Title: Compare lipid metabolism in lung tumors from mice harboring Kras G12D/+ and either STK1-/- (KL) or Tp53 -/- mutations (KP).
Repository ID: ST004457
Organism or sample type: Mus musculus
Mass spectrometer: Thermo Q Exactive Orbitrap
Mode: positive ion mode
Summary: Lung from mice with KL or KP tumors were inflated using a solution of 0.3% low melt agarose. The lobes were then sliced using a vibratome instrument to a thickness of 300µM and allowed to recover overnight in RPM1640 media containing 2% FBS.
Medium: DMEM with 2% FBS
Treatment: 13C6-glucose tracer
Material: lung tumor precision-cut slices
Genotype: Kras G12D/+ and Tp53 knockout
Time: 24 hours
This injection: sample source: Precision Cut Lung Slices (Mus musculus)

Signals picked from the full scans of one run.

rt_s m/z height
992 603.535 8.7e5
992 864.801 1.9e6
992 907.850 1.9e6
992 773.662 1.2e6
992 862.822 6.8e5
993 928.796 3.5e6
993 914.764 1.0e6
993 882.759 6.6e5
993 920.719 3.8e6
993 860.797 1.8e6
993 1785.498 1.1e6
993 927.820 8.3e5
993 523.472 7.7e5
993 923.771 7.1e5
994 1000.824 1.3e6
995 881.759 1.1e6
995 863.746 8.4e5
995 906.848 2.9e6
995 865.804 1.0e6
996 746.681 2.7e6
996 529.498 2.1e6
996 1779.538 1.1e6
996 1781.544 9.1e5
996 905.747 5.2e6
996 546.524 2.1e6
996 990.824 6.7e5
997 922.766 1.4e6
997 1786.500 9.0e5
998 978.759 3.7e6
998 940.808 2.5e6
998 956.863 2.2e6
998 809.490 1.6e6
998 747.684 1.5e6
998 989.698 1.3e6
998 1780.541 1.1e6
998 914.814 7.9e5
1000 628.623 9.6e5
1000 959.872 9.5e5
1001 977.756 5.5e6
1001 973.725 4.3e6
1001 909.857 2.9e6
1001 979.762 1.6e6
1001 975.731 1.3e6
1001 990.701 8.1e5
1002 993.731 1.4e6
1002 974.729 2.7e6
1002 1755.538 1.0e6
1002 1757.544 7.7e5
1003 787.654 6.7e5
1003 680.691 7.3e6
1004 684.704 7.9e5
1004 880.718 6.1e6
1004 863.691 2.7e6
1004 627.534 1.2e6
1005 1760.493 1.1e6
1005 638.587 8.8e5
1005 1499.060 7.9e5
1006 864.695 1.9e6
1006 857.741 1.4e6
1006 1481.029 1.3e6
1006 1756.541 1.1e6
1006 969.731 1.1e6
1006 1761.496 9.2e5
1007 1497.053 1.7e6
1007 1502.009 8.9e5
1007 867.775 7.3e5
1007 1011.906 1.5e6
1008 912.800 2.8e6
1008 1018.785 2.7e6
1008 930.790 1.0e6
1008 1503.012 8.4e5
1008 1020.791 8.4e5
1008 932.761 7.3e5
1009 1002.847 1.4e6
1009 1480.026 1.3e6
1009 957.800 7.7e5
1009 916.686 7.6e5
1009 661.614 7.3e5
1010 1019.788 2.4e6
1010 913.805 1.8e6
1010 522.524 7.1e5
1011 842.805 7.4e6
1011 1003.852 8.8e5
1011 1036.927 9.2e5
1012 843.808 2.7e6
1012 692.691 1.8e6
1012 674.680 1.1e6
1012 915.683 1.0e6
1012 885.731 9.5e5
1012 1025.835 7.1e5
1013 899.711 4.0e6
1013 656.619 7.2e5
1015 897.764 3.2e6
1015 945.731 1.2e6
1015 901.718 1.1e6
1015 1077.930 7.9e5
1015 840.795 7.3e5
1015 722.665 6.8e5
1015 726.697 6.6e5
1016 830.759 5.9e6
